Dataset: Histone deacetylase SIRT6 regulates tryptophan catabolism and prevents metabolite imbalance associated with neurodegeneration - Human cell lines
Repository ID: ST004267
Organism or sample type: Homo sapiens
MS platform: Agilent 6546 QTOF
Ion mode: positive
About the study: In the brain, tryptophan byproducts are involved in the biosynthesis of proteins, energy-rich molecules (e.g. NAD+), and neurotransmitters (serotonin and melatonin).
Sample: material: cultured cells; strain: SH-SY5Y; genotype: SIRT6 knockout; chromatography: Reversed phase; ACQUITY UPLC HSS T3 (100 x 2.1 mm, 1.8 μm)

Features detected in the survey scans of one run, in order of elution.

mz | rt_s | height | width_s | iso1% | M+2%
733.370 | 408 | 5.5e4 | 8 | - | -
854.930 | 408 | 5.3e4 | 6 | 123 | -
822.672 | 408 | 4.9e4 | 5 | - | -
958.613 | 408 | 4.1e4 | 4 | - | -
733.513 | 408 | 3.4e4 | 5 | - | -
962.943 | 408 | 3.0e4 | 5 | 95 | -
962.776 | 408 | 2.8e4 | 5 | 102 | -
387.223 | 408 | 1.7e4 | 11 | - | -
997.500 | 409 | 1.4e5 | 8 | - | -
319.136 | 409 | 1.3e5 | 5 | - | -
912.587 | 409 | 1.2e5 | 6 | 56 | -
552.506 | 409 | 1.1e5 | 6 | - | -
552.395 | 409 | 1.0e5 | 6 | 60 | -
912.921 | 409 | 9.1e4 | 8 | - | -
552.283 | 409 | 8.3e4 | 6 | 114 | -
835.248 | 409 | 8.1e4 | 6 | 122 | -
912.420 | 409 | 8.0e4 | 6 | 141 | -
713.216 | 409 | 6.9e4 | 6 | - | -
713.073 | 409 | 6.2e4 | 6 | - | -
733.227 | 409 | 6.1e4 | 6 | - | -
713.359 | 409 | 5.9e4 | 6 | - | -
295.093 | 409 | 5.8e4 | 5 | - | -
994.373 | 409 | 5.8e4 | 5 | - | -
357.213 | 409 | 5.7e4 | 6 | - | -
447.238 | 409 | 5.6e4 | 8 | - | -
782.361 | 409 | 5.6e4 | 6 | - | -
732.941 | 409 | 5.5e4 | 6 | - | -
782.505 | 409 | 5.1e4 | 6 | - | -
712.930 | 409 | 4.9e4 | 5 | - | -
834.413 | 409 | 4.9e4 | 9 | - | -
316.186 | 409 | 4.5e4 | 8 | - | -
789.919 | 409 | 4.4e4 | 6 | - | -
834.245 | 409 | 4.2e4 | 8 | 121 | -
782.218 | 409 | 4.0e4 | 6 | - | -
782.648 | 409 | 4.0e4 | 6 | - | -
713.501 | 409 | 3.9e4 | 8 | - | -
913.254 | 409 | 3.8e4 | 10 | - | -
836.907 | 409 | 3.7e4 | 8 | 135 | -
834.749 | 409 | 3.7e4 | 13 | 132 | -
921.239 | 409 | 3.6e4 | 6 | 135 | -
552.172 | 409 | 3.6e4 | 5 | - | -
790.207 | 409 | 3.4e4 | 6 | - | -
912.253 | 409 | 3.2e4 | 8 | - | -
972.776 | 409 | 3.2e4 | 5 | - | -
715.498 | 409 | 3.1e4 | 6 | - | -
717.923 | 409 | 3.1e4 | 6 | - | -
789.776 | 409 | 3.0e4 | 6 | - | -
715.354 | 409 | 2.9e4 | 9 | - | -
552.841 | 409 | 2.9e4 | 5 | - | -
715.642 | 409 | 2.9e4 | 6 | - | -
782.791 | 409 | 2.7e4 | 6 | - | -
717.493 | 409 | 2.4e4 | 6 | - | -
838.911 | 409 | 2.4e4 | 10 | 124 | -
836.741 | 409 | 2.4e4 | 5 | 217 | -
972.609 | 409 | 2.3e4 | 5 | 102 | -
712.790 | 409 | 2.1e4 | 10 | - | -
715.788 | 409 | 1.8e4 | 16 | - | -
833.952 | 409 | 1.8e4 | 5 | - | -
465.205 | 410 | 8.9e4 | 5 | - | -
700.081 | 410 | 8.4e4 | 8 | - | -
700.223 | 410 | 8.2e4 | 8 | - | -
816.593 | 410 | 7.3e4 | 6 | - | -
764.544 | 410 | 6.8e4 | 6 | - | -
764.343 | 410 | 6.7e4 | 6 | - | -
700.366 | 410 | 6.4e4 | 8 | - | -
929.403 | 410 | 6.4e4 | 5 | - | -
699.937 | 410 | 6.3e4 | 6 | - | -
764.744 | 410 | 5.3e4 | 6 | - | -
102.091 | 410 | 5.3e4 | 5 | - | -
790.066 | 410 | 5.0e4 | 8 | - | -
816.425 | 410 | 4.9e4 | 6 | 136 | -
921.405 | 410 | 4.8e4 | 6 | 66 | -
955.427 | 410 | 4.7e4 | 5 | - | -
955.177 | 410 | 4.6e4 | 5 | 85 | -
816.926 | 410 | 4.5e4 | 6 | - | -
612.696 | 410 | 4.5e4 | 6 | - | -
612.821 | 410 | 4.3e4 | 6 | - | -
441.233 | 410 | 4.3e4 | 8 | - | -
464.128 | 410 | 4.2e4 | 5 | - | -
717.636 | 410 | 3.9e4 | 6 | - | -
921.739 | 410 | 3.7e4 | 6 | - | -
717.780 | 410 | 3.7e4 | 5 | - | -
700.509 | 410 | 3.6e4 | 5 | - | -
612.947 | 410 | 3.4e4 | 5 | - | -
764.945 | 410 | 3.2e4 | 6 | - | -
979.909 | 410 | 3.1e4 | 5 | - | -
979.709 | 410 | 3.1e4 | 5 | - | -
612.570 | 410 | 3.0e4 | 5 | 67 | -
980.111 | 410 | 3.0e4 | 6 | - | -
366.163 | 410 | 2.8e4 | 6 | - | -
790.350 | 410 | 2.8e4 | 8 | - | -
699.794 | 410 | 2.6e4 | 5 | - | -
715.212 | 410 | 2.4e4 | 6 | - | -
816.258 | 410 | 2.3e4 | 5 | - | -
718.065 | 410 | 2.2e4 | 6 | - | -
700.653 | 410 | 2.2e4 | 5 | - | -
979.508 | 410 | 2.0e4 | 5 | - | -
228.662 | 410 | 1.9e4 | 9 | - | -
838.745 | 410 | 1.8e4 | 8 | - | -
201.159 | 411 | 1.4e5 | 6 | - | -
344.181 | 411 | 9.2e4 | 8 | - | -
542.244 | 411 | 6.2e4 | 5 | - | -
859.892 | 411 | 3.7e4 | 8 | - | -
764.143 | 411 | 3.5e4 | 5 | - | -
860.035 | 411 | 3.3e4 | 6 | - | -
860.320 | 411 | 2.6e4 | 6 | - | -
300.191 | 413 | 5.5e4 | 6 | - | -
841.415 | 413 | 4.2e4 | 5 | - | -
841.247 | 413 | 3.3e4 | 5 | 114 | -
860.178 | 413 | 3.2e4 | 8 | - | -
841.749 | 413 | 3.1e4 | 8 | - | -
859.749 | 413 | 2.9e4 | 8 | - | -
721.357 | 413 | 2.8e4 | 5 | - | -
514.248 | 413 | 2.6e4 | 10 | - | -
158.117 | 414 | 6.1e4 | 6 | - | -
863.317 | 414 | 5.3e4 | 10 | - | -
850.602 | 414 | 4.6e4 | 6 | - | -
729.376 | 414 | 4.0e4 | 6 | - | -
729.518 | 414 | 3.8e4 | 5 | - | -
729.089 | 414 | 3.7e4 | 5 | - | -
850.436 | 414 | 3.4e4 | 6 | 129 | -
863.173 | 414 | 2.8e4 | 13 | - | -
755.528 | 414 | 1.8e4 | 9 | - | -
992.106 | 415 | 1.3e5 | 6 | - | -
997.104 | 415 | 1.3e5 | 6 | - | -
263.139 | 415 | 1.3e5 | 5 | - | -
827.257 | 415 | 1.2e5 | 6 | 93 | -
549.733 | 415 | 1.2e5 | 6 | - | -
996.904 | 415 | 1.1e5 | 6 | - | -
827.090 | 415 | 1.0e5 | 6 | 129 | -
709.221 | 415 | 9.6e4 | 6 | - | -
709.364 | 415 | 9.5e4 | 6 | - | -
997.305 | 415 | 8.9e4 | 6 | - | -
996.703 | 415 | 8.9e4 | 6 | - | -
709.507 | 415 | 8.5e4 | 6 | - | -
549.176 | 415 | 7.4e4 | 6 | - | -
709.078 | 415 | 7.4e4 | 6 | - | -
549.844 | 415 | 6.8e4 | 6 | - | -
907.925 | 415 | 6.5e4 | 8 | 134 | -
916.912 | 415 | 4.9e4 | 10 | - | -
729.232 | 415 | 4.9e4 | 6 | - | -
778.653 | 415 | 4.8e4 | 6 | - | -
996.503 | 415 | 4.8e4 | 8 | - | -
830.921 | 415 | 4.7e4 | 13 | - | -
832.750 | 415 | 4.6e4 | 13 | - | -
778.510 | 415 | 4.6e4 | 6 | - | -
401.202 | 415 | 4.3e4 | 6 | - | -
786.212 | 415 | 4.1e4 | 6 | - | -
829.918 | 415 | 4.0e4 | 6 | 82 | -
826.923 | 415 | 4.0e4 | 5 | - | -
907.757 | 415 | 3.8e4 | 8 | 247 | -
786.068 | 415 | 3.8e4 | 8 | - | -
778.796 | 415 | 3.8e4 | 6 | - | -
713.929 | 415 | 3.8e4 | 8 | - | -
713.785 | 415 | 3.6e4 | 9 | - | -
831.255 | 415 | 3.5e4 | 6 | - | -
850.937 | 415 | 3.5e4 | 5 | - | -
917.246 | 415 | 3.4e4 | 8 | - | -
995.902 | 415 | 3.4e4 | 6 | - | -
786.355 | 415 | 3.4e4 | 6 | - | -
800.068 | 415 | 3.2e4 | 5 | - | -
829.753 | 415 | 3.2e4 | 10 | 111 | -
916.745 | 415 | 3.1e4 | 9 | 140 | -
711.503 | 415 | 3.1e4 | 6 | - | -
999.099 | 415 | 3.0e4 | 13 | - | -
410.155 | 415 | 2.9e4 | 9 | - | -
713.644 | 415 | 2.9e4 | 14 | - | -
778.367 | 415 | 2.9e4 | 6 | - | -
996.102 | 415 | 2.8e4 | 6 | - | -
714.072 | 415 | 2.8e4 | 8 | - | -
785.925 | 415 | 2.8e4 | 6 | - | -
995.700 | 415 | 2.7e4 | 6 | - | -
999.298 | 415 | 2.6e4 | 8 | - | -
749.940 | 415 | 2.5e4 | 5 | - | -
711.646 | 415 | 2.4e4 | 6 | - | -
826.260 | 415 | 2.3e4 | 5 | - | -
833.252 | 415 | 2.3e4 | 8 | - | -
727.875 | 415 | 2.2e4 | 5 | 208 | -
873.652 | 415 | 2.2e4 | 5 | - | -
839.923 | 415 | 2.2e4 | 9 | 104 | -
922.691 | 415 | 2.1e4 | 5 | - | -
711.361 | 415 | 2.1e4 | 11 | - | -
826.426 | 415 | 2.0e4 | 5 | - | -
711.790 | 415 | 2.0e4 | 6 | - | -
840.089 | 415 | 2.0e4 | 8 | 87 | -
838.413 | 415 | 1.8e4 | 10 | - | -
330.202 | 416 | 1.1e5 | 6 | - | -
469.239 | 416 | 5.0e4 | 5 | - | -
922.923 | 416 | 4.7e4 | 5 | - | -
857.001 | 416 | 4.2e4 | 6 | - | -
857.071 | 416 | 3.9e4 | 6 | - | -
923.000 | 416 | 3.9e4 | 5 | - | -
922.846 | 416 | 3.8e4 | 6 | - | -
832.917 | 416 | 3.7e4 | 10 | - | -
857.143 | 416 | 3.6e4 | 5 | - | -
856.929 | 416 | 3.6e4 | 6 | - | -
799.933 | 416 | 3.4e4 | 5 | - | -
923.075 | 416 | 3.4e4 | 5 | - | -
922.769 | 416 | 3.3e4 | 5 | - | -
728.044 | 416 | 3.3e4 | 5 | 79 | -
857.215 | 416 | 3.2e4 | 5 | - | -
800.001 | 416 | 3.0e4 | 5 | - | -
799.868 | 416 | 2.9e4 | 5 | - | -
856.857 | 416 | 2.7e4 | 6 | - | -
624.324 | 416 | 2.7e4 | 5 | - | -
833.083 | 416 | 2.6e4 | 9 | - | -
750.065 | 416 | 2.4e4 | 6 | - | -
624.185 | 416 | 2.3e4 | 11 | - | -
857.284 | 416 | 2.3e4 | 5 | - | -
750.127 | 416 | 2.0e4 | 5 | - | -
833.416 | 416 | 1.8e4 | 5 | - | -
756.156 | 418 | 1.4e5 | 8 | 51 | -
756.281 | 418 | 1.3e5 | 8 | - | -
756.031 | 418 | 1.2e5 | 8 | 63 | -
178.053 | 418 | 1.1e5 | 6 | - | -
755.906 | 418 | 9.8e4 | 8 | 107 | -
863.460 | 418 | 9.5e4 | 10 | - | -
364.702 | 418 | 9.4e4 | 6 | 54 | -
728.394 | 418 | 7.8e4 | 5 | 43 | -
755.780 | 418 | 6.5e4 | 9 | 57 | -
200.035 | 418 | 4.4e4 | 5 | - | -
672.251 | 418 | 4.4e4 | 8 | 65 | -
755.654 | 418 | 3.8e4 | 11 | - | -
672.139 | 418 | 3.8e4 | 8 | 101 | -
672.028 | 418 | 3.4e4 | 8 | 123 | -
389.178 | 418 | 3.2e4 | 5 | - | -
834.918 | 418 | 3.0e4 | 16 | - | -
858.928 | 418 | 1.7e4 | 6 | - | -
671.917 | 418 | 1.7e4 | 6 | - | -
421.174 | 419 | 1.3e5 | 5 | 23 | 12
757.657 | 419 | 5.4e4 | 8 | - | -
757.908 | 419 | 3.5e4 | 6 | - | -
757.515 | 419 | 3.4e4 | 6 | - | -
883.598 | 419 | 3.3e4 | 6 | 102 | -
757.370 | 419 | 2.8e4 | 6 | - | -
868.461 | 419 | 2.5e4 | 6 | - | -
868.602 | 419 | 2.4e4 | 13 | - | -
883.432 | 419 | 2.4e4 | 6 | 146 | -
868.178 | 419 | 2.4e4 | 11 | - | -
868.747 | 419 | 2.3e4 | 13 | - | -
487.239 | 419 | 1.9e4 | 8 | - | -
757.943 | 419 | 1.9e4 | 6 | - | -
180.102 | 420 | 9.6e4 | 5 | - | -
848.422 | 420 | 5.6e4 | 10 | - | -
848.296 | 420 | 4.7e4 | 9 | 60 | -
758.771 | 420 | 4.7e4 | 5 | - | -
969.480 | 420 | 4.5e4 | 8 | - | -
848.171 | 420 | 4.1e4 | 10 | 79 | -
969.623 | 420 | 3.6e4 | 9 | - | -
969.193 | 420 | 3.4e4 | 8 | - | -
265.176 | 420 | 3.3e4 | 5 | - | -
757.794 | 420 | 3.2e4 | 6 | - | -
969.766 | 420 | 3.1e4 | 8 | - | -
754.263 | 420 | 2.9e4 | 8 | - | -
754.153 | 420 | 2.8e4 | 8 | 76 | -
868.888 | 420 | 2.7e4 | 14 | - | -
969.910 | 420 | 2.6e4 | 6 | - | -
716.079 | 420 | 2.4e4 | 9 | - | -
237.649 | 420 | 2.4e4 | 5 | - | -
754.041 | 420 | 2.2e4 | 8 | 115 | -
715.935 | 420 | 2.2e4 | 9 | - | -
758.157 | 420 | 2.1e4 | 8 | - | -
969.050 | 420 | 2.0e4 | 6 | - | -
716.366 | 420 | 1.9e4 | 8 | - | -
158.154 | 421 | 7.5e4 | 5 | - | -
758.971 | 421 | 4.8e4 | 5 | - | -
869.031 | 421 | 4.7e4 | 11 | - | -
759.169 | 421 | 4.6e4 | 6 | - | -
969.337 | 421 | 4.3e4 | 9 | - | -
288.191 | 421 | 3.9e4 | 4 | - | -
451.228 | 421 | 3.7e4 | 5 | - | -
948.461 | 421 | 3.5e4 | 6 | - | -
588.250 | 421 | 3.3e4 | 5 | - | -
759.370 | 421 | 3.0e4 | 5 | - | -
948.211 | 421 | 2.9e4 | 5 | 114 | -
848.043 | 421 | 2.8e4 | 8 | 158 | -
913.042 | 421 | 2.5e4 | 11 | - | -
868.038 | 421 | 2.1e4 | 11 | - | -
868.321 | 421 | 2.1e4 | 11 | - | -
716.222 | 421 | 1.9e4 | 6 | - | -
912.901 | 421 | 1.8e4 | 10 | - | -
140.068 | 423 | 1.4e5 | 11 | - | -
869.175 | 423 | 1.1e5 | 10 | - | -
327.201 | 423 | 9.3e4 | 5 | - | -
317.110 | 423 | 8.1e4 | 5 | - | -
365.157 | 423 | 6.0e4 | 5 | - | -
358.197 | 423 | 5.8e4 | 6 | - | -
913.186 | 423 | 3.6e4 | 11 | 73 | -
302.170 | 423 | 2.0e4 | 5 | - | -
350.203 | 423 | 1.8e4 | 8 | - | -
244.061 | 424 | 1.3e5 | 5 | - | -
222.079 | 424 | 1.3e5 | 5 | - | -
913.616 | 424 | 5.9e4 | 8 | - | -
913.473 | 424 | 5.6e4 | 9 | 24 | -
913.760 | 424 | 5.2e4 | 9 | - | -
913.330 | 424 | 5.1e4 | 10 | 40 | -
293.149 | 424 | 4.4e4 | 5 | - | -
914.045 | 424 | 4.0e4 | 8 | - | -
153.052 | 424 | 2.8e4 | 8 | - | -
676.313 | 424 | 2.7e4 | 5 | - | -
690.976 | 424 | 2.4e4 | 9 | - | -
760.779 | 424 | 2.3e4 | 8 | - | -
156.042 | 424 | 1.8e4 | 8 | - | -
366.163 | 425 | 1.3e5 | 5 | - | -
761.157 | 425 | 1.2e5 | 8 | 108 | -
479.093 | 425 | 1.0e5 | 5 | - | -
761.032 | 425 | 8.9e4 | 8 | 54 | -
344.181 | 425 | 7.7e4 | 6 | 20 | -
874.465 | 425 | 5.1e4 | 11 | - | -
913.902 | 425 | 4.9e4 | 10 | - | -
311.121 | 425 | 4.8e4 | 5 | - | -
760.906 | 425 | 4.6e4 | 9 | - | -
289.139 | 425 | 4.1e4 | 5 | - | -
326.207 | 425 | 3.3e4 | 8 | - | -
459.207 | 425 | 2.5e4 | 5 | - | -
799.541 | 425 | 1.8e4 | 8 | - | -
276.084 | 426 | 9.8e4 | 5 | - | -
761.908 | 426 | 6.3e4 | 8 | - | -
879.105 | 426 | 4.0e4 | 8 | 58 | -
494.257 | 426 | 3.9e4 | 4 | - | -
415.218 | 426 | 3.8e4 | 10 | - | -
753.806 | 426 | 3.8e4 | 9 | - | -
328.222 | 426 | 3.4e4 | 16 | - | -
753.662 | 426 | 3.3e4 | 9 | - | -
879.439 | 426 | 3.1e4 | 8 | - | -
192.174 | 426 | 3.0e4 | 5 | - | -
753.948 | 426 | 2.9e4 | 9 | - | -
878.937 | 426 | 2.6e4 | 8 | 106 | -
873.039 | 426 | 2.5e4 | 11 | - | -
753.520 | 426 | 2.3e4 | 8 | - | -
872.894 | 426 | 2.0e4 | 11 | - | -
875.177 | 426 | 1.9e4 | 9 | - | -
429.234 | 426 | 1.8e4 | 6 | - | -
185.078 | 428 | 3.0e4 | 6 | - | -
874.892 | 428 | 2.9e4 | 11 | - | -
754.092 | 428 | 2.2e4 | 9 | - | -
830.429 | 428 | 1.9e4 | 9 | 150 | -
712.083 | 428 | 1.8e4 | 10 | - | -
445.228 | 428 | 1.7e4 | 10 | - | -
378.132 | 429 | 1.0e5 | 5 | 29 | -
874.324 | 429 | 6.3e4 | 13 | - | -
258.112 | 429 | 6.1e4 | 8 | - | -
246.390 | 429 | 4.8e4 | 6 | - | -
187.096 | 429 | 4.7e4 | 6 | - | -
873.183 | 429 | 4.0e4 | 10 | - | -
590.229 | 429 | 3.4e4 | 5 | - | -
363.248 | 429 | 3.4e4 | 6 | - | -
711.402 | 429 | 3.1e4 | 5 | - | -
515.218 | 429 | 3.0e4 | 9 | - | -
830.595 | 429 | 2.9e4 | 9 | 81 | -
292.128 | 429 | 2.7e4 | 5 | - | -
492.210 | 429 | 2.1e4 | 5 | - | -
712.226 | 429 | 1.9e4 | 9 | - | -
873.757 | 430 | 1.2e5 | 8 | 31 | -
873.900 | 430 | 1.0e5 | 8 | - | -
873.614 | 430 | 1.0e5 | 8 | 40 | -
874.041 | 430 | 8.2e4 | 9 | 24 | -
873.471 | 430 | 8.1e4 | 9 | - | -
874.182 | 430 | 7.3e4 | 13 | - | -
873.328 | 430 | 6.5e4 | 9 | - | -
358.206 | 430 | 2.8e4 | 5 | - | -
500.270 | 430 | 2.3e4 | 5 | - | -
295.165 | 430 | 2.3e4 | 5 | - | -
701.819 | 430 | 2.2e4 | 5 | 92 | -
889.924 | 430 | 2.1e4 | 5 | - | -
764.787 | 430 | 1.9e4 | 6 | - | -
764.664 | 430 | 1.9e4 | 9 | - | -
144.102 | 431 | 3.3e4 | 6 | - | -
333.155 | 431 | 2.2e4 | 5 | - | -
773.329 | 433 | 1.1e5 | 5 | 36 | -
360.212 | 433 | 7.5e4 | 6 | - | -
433.203 | 433 | 6.5e4 | 5 | 22 | -
409.205 | 433 | 6.1e4 | 5 | - | -
795.311 | 433 | 6.0e4 | 5 | 36 | -
545.328 | 433 | 5.7e4 | 4 | - | -
387.223 | 433 | 3.4e4 | 5 | - | -
259.115 | 433 | 2.3e4 | 6 | - | -
473.223 | 433 | 2.2e4 | 13 | - | -
319.171 | 433 | 2.0e4 | 6 | - | -
441.233 | 434 | 1.4e5 | 6 | 26 | -
208.133 | 434 | 7.8e4 | 5 | - | -
181.066 | 434 | 5.8e4 | 10 | 18 | -
366.691 | 434 | 3.7e4 | 5 | 41 | -
252.207 | 434 | 3.5e4 | 5 | - | -
59.049 | 434 | 3.4e4 | 6 | - | -
117.091 | 434 | 3.1e4 | 5 | - | -
187.073 | 434 | 2.5e4 | 5 | - | -
361.124 | 434 | 1.8e4 | 9 | - | -
73.065 | 435 | 7.4e4 | 5 | - | -
166.143 | 435 | 3.2e4 | 5 | - | -
661.266 | 435 | 3.0e4 | 5 | - | -
131.106 | 435 | 2.9e4 | 6 | - | -
160.133 | 435 | 2.1e4 | 10 | - | -
607.238 | 435 | 1.9e4 | 6 | - | -
279.229 | 435 | 1.8e4 | 128 | - | -
371.227 | 436 | 8.0e4 | 5 | - | -
265.154 | 436 | 5.3e4 | 5 | - | -
409.183 | 436 | 4.9e4 | 6 | 20 | -
261.144 | 436 | 4.7e4 | 6 | - | -
283.126 | 436 | 4.5e4 | 5 | - | -
